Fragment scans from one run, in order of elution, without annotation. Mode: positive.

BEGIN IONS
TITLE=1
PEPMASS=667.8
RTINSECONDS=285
354.6 28
440.0 26
464.6 16
479.4 25
496.0 20
563.3 8
603.9 100
608.2 15
622.7 32
650.2 16
667.9 25
END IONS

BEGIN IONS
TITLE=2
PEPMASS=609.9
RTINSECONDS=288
238.6 6
268.8 2
284.7 18
298.0 3
298.6 16
354.8 100
370.7 7
372.0 4
372.6 5
386.4 10
576.7 6
609.7 4
END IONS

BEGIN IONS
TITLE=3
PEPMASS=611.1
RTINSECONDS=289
238.5 4
239.5 4
266.8 2
269.8 2
284.6 14
285.7 10
296.3 2
298.0 3
298.7 11
299.6 11
354.8 88
355.8 100
370.4 7
371.7 9
372.6 3
373.4 5
386.3 8
387.4 13
577.7 9
593.5 5
609.1 3
610.8 39
END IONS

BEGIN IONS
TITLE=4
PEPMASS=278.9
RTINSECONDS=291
134.7 9
148.8 50
151.8 2
165.9 3
166.6 100
184.8 5
201.5 4
204.4 28
222.9 7
233.6 3
242.8 4
246.6 7
250.5 4
260.7 11
279.0 51
END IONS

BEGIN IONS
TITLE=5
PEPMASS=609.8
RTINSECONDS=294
238.6 6
268.9 3
284.6 17
298.6 15
354.8 100
370.6 7
371.9 3
372.6 5
386.3 7
576.6 6
609.8 3
END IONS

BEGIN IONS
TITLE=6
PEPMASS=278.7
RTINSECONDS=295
147.0 4
149.0 22
162.3 4
166.6 60
186.9 4
199.1 4
202.6 4
203.4 8
204.5 50
218.7 12
231.8 6
232.7 4
234.2 8
246.9 6
259.9 11
260.8 7
261.7 6
263.0 3
264.5 3
266.5 3
274.4 6
278.9 100
END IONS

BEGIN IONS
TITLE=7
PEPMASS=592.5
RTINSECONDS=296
298.7 11
389.8 27
399.5 12
403.6 18
410.6 34
416.0 15
420.4 11
434.9 18
435.6 8
454.5 18
461.5 7
464.7 18
465.4 100
479.0 35
479.7 93
487.9 7
491.5 23
492.8 9
507.6 29
548.1 20
574.9 14
592.6 12
END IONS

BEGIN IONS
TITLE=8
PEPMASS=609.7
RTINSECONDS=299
238.6 6
268.9 5
282.6 2
284.6 19
298.6 12
354.8 100
370.6 7
372.3 6
386.4 8
576.8 3
END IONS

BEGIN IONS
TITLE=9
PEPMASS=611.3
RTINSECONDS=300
238.4 7
239.6 3
268.9 2
284.6 8
285.7 6
298.6 9
299.6 8
354.8 70
355.8 100
370.8 4
371.7 9
372.7 2
373.4 5
386.6 6
387.4 5
432.7 2
577.8 8
593.6 7
END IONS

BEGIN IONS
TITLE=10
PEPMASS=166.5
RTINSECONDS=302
83.7 5
104.7 3
108.8 4
119.8 48
120.8 16
124.0 1
124.9 5
137.8 3
138.9 15
147.7 7
148.7 44
149.6 8
152.4 3
166.9 100
END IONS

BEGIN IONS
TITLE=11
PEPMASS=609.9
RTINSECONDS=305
238.4 8
268.8 4
284.7 18
298.6 15
354.8 100
370.8 7
372.0 4
372.6 3
386.4 11
576.7 5
609.6 4
END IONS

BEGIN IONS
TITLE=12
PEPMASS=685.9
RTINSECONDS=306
284.7 3
354.8 11
355.8 7
356.7 4
358.4 19
359.6 20
360.6 6
428.8 65
429.8 100
430.8 39
445.8 5
447.3 3
461.5 2
462.5 2
651.4 3
667.5 5
685.8 2
END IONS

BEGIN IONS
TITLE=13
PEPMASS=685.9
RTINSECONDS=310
239.7 2
269.6 3
285.7 6
354.7 10
355.7 11
356.6 3
358.5 20
359.6 27
360.5 7
428.8 77
429.8 100
430.8 40
446.0 7
447.2 2
461.5 6
667.6 5
END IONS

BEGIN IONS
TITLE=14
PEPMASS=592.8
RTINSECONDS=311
218.7 28
302.7 43
334.6 43
371.5 43
384.6 34
421.0 96
449.7 46
457.0 74
461.2 32
465.3 63
466.2 100
474.7 34
479.2 50
509.2 55
516.8 47
542.0 84
549.3 16
555.9 27
575.1 9
577.9 8
592.6 30
END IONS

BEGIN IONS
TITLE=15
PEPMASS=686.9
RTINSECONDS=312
240.4 3
298.5 3
343.9 2
354.8 6
355.8 5
356.7 6
358.3 11
359.6 9
360.6 14
361.5 2
372.1 4
373.0 3
428.8 37
429.9 37
430.8 100
431.8 21
444.7 4
445.9 6
460.3 3
652.5 2
668.6 9
685.2 3
END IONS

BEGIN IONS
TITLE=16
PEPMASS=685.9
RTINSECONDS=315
269.9 2
298.3 2
354.9 11
355.8 11
356.9 7
358.4 19
359.6 18
360.6 11
372.9 3
386.2 3
428.8 75
429.8 100
430.8 37
444.8 3
445.7 5
446.7 2
447.5 4
462.5 2
684.0 3
END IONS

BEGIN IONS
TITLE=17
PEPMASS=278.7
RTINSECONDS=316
112.0 3
143.7 2
148.8 38
165.8 2
166.6 86
181.9 3
187.7 4
199.9 4
203.0 4
204.0 8
204.7 6
218.7 2
232.6 7
235.8 4
238.3 3
242.9 4
250.5 3
260.2 8
260.9 4
263.5 9
278.9 100
END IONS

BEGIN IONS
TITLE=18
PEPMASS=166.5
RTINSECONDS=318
75.0 2
83.7 5
86.1 2
106.7 5
119.8 55
120.8 13
124.7 9
134.8 5
138.8 11
148.1 5
148.8 64
150.7 4
162.8 6
166.9 100
END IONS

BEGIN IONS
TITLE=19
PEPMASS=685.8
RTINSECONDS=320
284.7 3
285.7 3
294.8 2
299.4 3
354.9 8
355.9 7
358.5 18
359.6 16
360.5 11
428.8 82
429.8 100
430.8 37
445.9 4
461.3 4
667.6 5
683.9 5
END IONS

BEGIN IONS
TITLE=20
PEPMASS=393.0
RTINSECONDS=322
112.6 6
113.5 4
148.8 89
149.9 36
151.0 2
165.9 3
166.6 26
167.7 15
168.8 3
251.0 3
258.7 5
260.4 15
261.4 34
278.6 40
279.7 100
280.7 12
END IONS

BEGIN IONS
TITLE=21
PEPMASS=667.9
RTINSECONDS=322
236.9 27
326.0 15
423.6 52
440.1 64
452.8 63
553.6 47
570.2 46
571.0 19
576.0 53
603.6 21
609.9 100
631.4 56
650.1 20
658.7 77
667.8 28
END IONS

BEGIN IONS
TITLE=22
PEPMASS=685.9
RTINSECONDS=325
284.6 2
295.7 2
299.6 3
354.7 10
355.8 8
356.8 5
357.6 2
358.5 23
359.5 19
360.5 9
372.3 3
428.8 68
429.8 100
430.8 42
445.9 3
461.3 2
667.5 3
END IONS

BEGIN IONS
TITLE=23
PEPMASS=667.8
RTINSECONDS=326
319.1 35
398.0 17
406.3 20
459.6 100
508.8 17
526.4 17
552.5 3
560.6 83
576.0 15
623.0 25
641.8 44
649.1 7
650.1 13
668.1 20
END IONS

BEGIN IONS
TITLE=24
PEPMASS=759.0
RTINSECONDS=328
266.9 7
281.0 5
282.4 3
283.6 2
284.6 3
297.0 3
297.8 7
298.5 100
299.5 17
312.6 6
354.8 8
356.0 2
358.4 15
359.5 8
414.7 4
415.6 2
428.8 42
429.8 10
502.1 5
502.8 58
503.7 26
740.7 7
END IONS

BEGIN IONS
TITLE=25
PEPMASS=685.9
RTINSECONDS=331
238.4 3
284.6 3
285.6 4
286.8 3
298.0 2
298.8 5
342.9 3
354.8 9
355.8 13
356.8 4
357.8 3
358.6 20
359.6 13
360.5 11
372.6 2
428.7 69
429.7 100
430.7 33
444.7 4
445.7 4
667.6 6
END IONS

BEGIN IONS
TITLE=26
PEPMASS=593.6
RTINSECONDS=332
203.9 8
333.1 12
371.4 12
389.9 20
434.8 9
436.6 20
463.8 11
465.5 12
466.8 14
478.1 20
480.8 11
481.8 23
492.9 25
501.3 11
516.8 44
535.7 14
546.8 34
560.7 10
563.0 11
564.3 100
565.6 31
594.0 25
END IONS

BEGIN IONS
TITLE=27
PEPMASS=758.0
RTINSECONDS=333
238.6 4
266.7 7
282.4 7
284.5 2
297.5 3
298.4 100
312.5 4
344.4 3
354.8 7
358.4 27
414.7 12
428.1 2
428.8 25
502.7 56
END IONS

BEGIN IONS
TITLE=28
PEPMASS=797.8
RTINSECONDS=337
287.7 7
354.1 6
441.9 22
575.0 25
590.0 14
599.4 7
617.2 3
660.9 5
666.8 5
698.7 23
700.8 47
708.8 2
721.9 13
737.2 8
738.1 100
750.8 4
779.8 18
780.4 4
794.3 30
END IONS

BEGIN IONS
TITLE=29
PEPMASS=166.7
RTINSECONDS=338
83.1 2
83.9 6
107.0 2
110.0 2
119.8 38
120.9 15
122.7 4
124.1 3
124.9 3
137.9 1
138.8 4
148.7 51
149.8 7
166.8 100
END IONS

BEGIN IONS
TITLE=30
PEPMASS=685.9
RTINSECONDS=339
268.8 2
295.7 3
298.4 3
354.8 8
355.8 10
356.8 4
358.5 17
359.5 14
360.6 8
372.2 2
386.5 3
428.8 69
429.8 100
430.8 34
446.6 3
651.7 2
667.6 4
685.8 2
END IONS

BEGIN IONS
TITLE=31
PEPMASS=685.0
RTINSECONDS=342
224.7 3
238.3 3
284.7 2
298.3 4
342.0 2
354.8 15
355.8 6
358.4 28
359.5 19
372.1 2
373.4 2
428.8 100
429.8 64
444.8 4
446.2 3
460.6 5
461.4 2
END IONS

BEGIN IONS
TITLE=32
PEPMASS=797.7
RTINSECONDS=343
364.0 15
425.4 12
444.2 100
473.3 20
554.2 21
560.5 26
567.1 4
578.7 16
584.7 25
589.9 33
651.0 18
696.7 56
711.3 8
716.8 88
737.6 33
764.1 9
797.9 21
END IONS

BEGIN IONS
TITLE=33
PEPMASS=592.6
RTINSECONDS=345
317.7 15
342.2 7
356.4 11
403.5 9
419.9 33
421.4 40
434.9 22
442.8 48
451.4 10
465.4 100
474.0 36
479.4 71
487.9 28
491.0 60
503.6 13
505.2 33
515.0 41
551.5 8
561.1 10
574.0 8
577.6 13
583.3 31
END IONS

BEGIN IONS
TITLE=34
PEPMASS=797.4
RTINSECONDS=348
411.0 78
427.2 12
429.6 33
443.6 11
588.6 6
589.7 67
594.1 24
610.4 50
612.4 15
620.1 21
639.7 27
666.8 43
715.7 15
721.8 8
737.9 100
742.5 12
750.7 23
751.8 9
768.1 19
797.3 18
END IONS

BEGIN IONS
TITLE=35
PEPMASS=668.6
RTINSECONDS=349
354.4 16
409.9 17
439.8 44
509.1 35
512.9 8
521.7 29
526.0 33
538.1 10
546.0 24
554.5 21
563.5 14
568.7 100
583.3 5
628.7 14
632.5 9
659.3 27
668.5 22
END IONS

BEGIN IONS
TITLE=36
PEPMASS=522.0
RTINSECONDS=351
221.7 3
283.6 2
297.5 5
299.5 2
301.9 3
333.8 4
351.3 16
365.6 4
393.9 2
395.5 52
408.9 6
409.6 100
521.9 9
END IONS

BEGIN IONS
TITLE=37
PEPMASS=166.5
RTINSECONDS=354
83.7 5
95.0 3
96.9 4
106.7 6
108.9 3
119.9 41
121.0 15
138.8 16
148.1 3
148.7 67
149.7 7
166.9 100
END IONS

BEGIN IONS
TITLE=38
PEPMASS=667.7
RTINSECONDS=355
286.7 26
449.8 23
473.0 22
478.8 18
489.5 50
494.8 88
519.0 40
526.4 63
584.9 100
593.8 37
605.6 85
606.6 24
608.6 34
637.5 35
667.9 35
END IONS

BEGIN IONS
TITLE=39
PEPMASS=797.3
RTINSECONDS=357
458.9 11
516.0 37
556.8 29
574.9 26
590.1 40
649.0 26
655.2 14
696.2 23
697.1 9
701.9 100
717.9 13
722.1 8
726.8 60
737.7 89
762.9 14
795.7 4
797.2 19
END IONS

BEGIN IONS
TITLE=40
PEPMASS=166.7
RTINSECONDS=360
83.8 3
106.7 3
108.7 4
110.8 2
119.8 36
120.8 13
123.0 4
124.9 4
138.9 8
147.9 3
148.7 45
149.7 7
166.8 100
END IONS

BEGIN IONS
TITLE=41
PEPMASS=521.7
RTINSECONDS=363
237.1 2
283.5 4
297.6 8
299.4 3
333.7 3
349.8 3
350.7 11
351.4 12
365.6 7
394.4 5
395.5 50
407.7 3
408.6 5
409.6 100
416.8 2
504.8 9
END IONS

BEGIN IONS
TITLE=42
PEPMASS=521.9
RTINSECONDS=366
221.6 2
239.5 3
297.6 7
319.5 3
331.5 3
333.6 4
350.5 3
351.3 8
365.4 3
394.7 4
395.6 52
408.6 4
409.6 100
521.9 11
END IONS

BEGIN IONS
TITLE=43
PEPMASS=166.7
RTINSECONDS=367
83.7 6
104.9 2
106.7 4
110.8 3
119.7 21
120.9 5
138.1 6
138.8 6
146.3 3
148.8 56
149.9 3
164.8 2
166.9 100
END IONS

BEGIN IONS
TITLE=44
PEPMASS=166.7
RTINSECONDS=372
83.8 3
85.8 2
119.9 8
120.8 9
122.9 1
123.7 4
124.9 2
138.0 2
138.9 5
147.8 2
148.7 53
149.9 7
153.0 2
166.8 100
END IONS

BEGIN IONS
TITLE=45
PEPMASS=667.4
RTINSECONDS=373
475.2 60
477.7 70
480.8 42
508.0 81
523.8 92
538.5 47
590.3 22
609.4 69
610.7 30
617.4 23
625.4 68
640.8 74
660.3 100
END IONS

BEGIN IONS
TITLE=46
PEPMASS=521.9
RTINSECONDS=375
283.3 5
297.5 6
333.6 3
350.5 3
351.3 15
365.4 4
395.6 43
408.6 2
409.6 100
521.9 3
END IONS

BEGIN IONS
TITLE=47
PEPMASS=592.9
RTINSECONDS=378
364.6 41
392.7 24
420.9 40
465.5 83
479.4 87
488.1 8
495.6 8
516.0 32
533.0 11
559.5 15
560.6 39
592.8 100
END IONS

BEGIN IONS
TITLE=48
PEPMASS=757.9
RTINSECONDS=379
238.6 5
266.6 5
268.7 3
282.5 10
284.8 2
296.9 4
297.5 3
298.4 100
312.4 5
324.8 3
342.3 2
344.4 3
354.7 5
358.4 22
414.8 7
428.8 26
502.7 52
534.2 3
END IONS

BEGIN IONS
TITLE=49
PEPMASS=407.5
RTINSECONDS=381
128.4 31
148.9 67
164.8 17
166.7 64
228.4 14
231.9 14
276.6 68
278.6 100
289.5 32
294.1 26
306.6 13
326.6 11
332.4 12
333.9 26
336.3 37
362.6 11
375.6 19
379.4 14
388.7 74
389.8 40
391.9 14
398.9 38
END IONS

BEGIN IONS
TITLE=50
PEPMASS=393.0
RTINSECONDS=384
113.0 4
148.8 97
149.9 63
150.7 16
163.8 2
165.8 3
166.7 54
167.6 19
168.6 6
181.8 2
257.7 3
259.7 8
260.5 35
261.5 48
262.4 5
278.1 10
278.7 49
279.7 100
280.6 21
299.9 3
393.0 2
END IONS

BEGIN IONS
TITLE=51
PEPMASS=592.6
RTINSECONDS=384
331.4 16
349.6 20
370.3 9
382.0 4
389.7 3
403.7 5
406.5 15
412.9 6
421.2 13
435.7 36
447.7 4
451.3 12
465.4 100
479.5 57
515.4 18
518.9 13
521.6 9
534.0 8
541.0 22
545.8 4
548.0 2
578.0 7
END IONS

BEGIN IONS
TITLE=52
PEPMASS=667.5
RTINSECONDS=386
410.6 51
424.4 17
505.0 13
540.3 84
565.5 6
566.4 13
579.3 11
607.0 100
631.5 12
635.1 21
636.7 22
640.1 77
650.0 32
653.4 60
667.9 16
END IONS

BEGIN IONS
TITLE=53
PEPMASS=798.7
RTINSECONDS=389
336.4 10
426.8 13
515.8 13
589.5 59
590.9 27
593.8 27
595.1 13
694.9 14
699.2 3
700.1 11
705.6 21
708.7 20
737.0 9
737.7 54
738.8 28
765.1 28
794.7 100
798.7 20
END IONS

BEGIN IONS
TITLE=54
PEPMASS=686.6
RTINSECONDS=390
284.7 3
286.6 2
354.8 7
355.8 4
356.8 8
358.5 17
359.5 8
360.4 19
428.8 52
429.9 53
430.8 100
446.7 2
461.7 4
668.5 5
END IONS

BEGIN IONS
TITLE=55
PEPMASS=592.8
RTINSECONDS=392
354.7 15
355.8 22
360.7 13
419.9 5
462.7 5
464.5 7
465.7 29
479.5 16
480.8 5
506.0 12
516.8 20
545.4 21
560.8 12
566.0 25
591.3 32
593.0 100
END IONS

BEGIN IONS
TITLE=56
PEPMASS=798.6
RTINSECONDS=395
298.4 20
411.9 19
412.7 51
491.0 28
500.9 35
509.2 33
538.2 30
590.8 10
611.4 29
651.6 28
685.9 22
691.8 37
703.8 11
738.0 100
739.0 42
780.1 29
798.9 47
END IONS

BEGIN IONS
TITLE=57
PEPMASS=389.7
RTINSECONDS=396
148.7 31
149.3 9
162.8 9
166.7 100
249.7 10
259.8 26
262.0 5
276.6 8
278.8 100
296.9 5
298.6 8
345.0 9
371.9 16
END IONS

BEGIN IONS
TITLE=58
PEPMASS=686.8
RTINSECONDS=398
354.9 5
355.8 5
356.8 8
358.5 11
359.5 8
360.5 13
361.4 2
428.8 37
429.9 34
430.8 100
431.8 4
444.8 5
445.9 2
448.2 2
460.4 3
668.7 2
685.2 10
END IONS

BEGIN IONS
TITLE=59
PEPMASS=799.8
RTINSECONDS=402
363.8 27
375.9 43
399.0 20
409.5 22
425.4 23
442.1 41
516.6 56
517.7 17
571.1 17
589.7 35
590.7 57
625.8 18
653.2 100
686.8 15
719.5 14
724.2 47
738.0 50
739.5 94
740.1 54
757.0 17
768.9 14
781.7 17
END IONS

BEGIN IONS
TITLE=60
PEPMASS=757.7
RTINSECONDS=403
238.5 3
266.8 14
280.8 3
282.4 12
284.5 4
294.9 2
295.7 2
297.5 2
298.5 100
312.6 3
344.4 5
354.8 6
357.8 4
358.5 21
372.2 4
386.7 2
414.7 10
428.7 36
459.9 3
502.7 43
END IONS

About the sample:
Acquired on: LCQ Advantage
Treatment: taurolithocholic acid (TLCA)
Run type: medium control
Project: Biofilm inhibitor taurolithocholic acid alters colony morphology, specialized metabolism, and virulence of Pseudomonas aeruginosa
Tags: Bile acids, biofilms, taurolithocholic acid
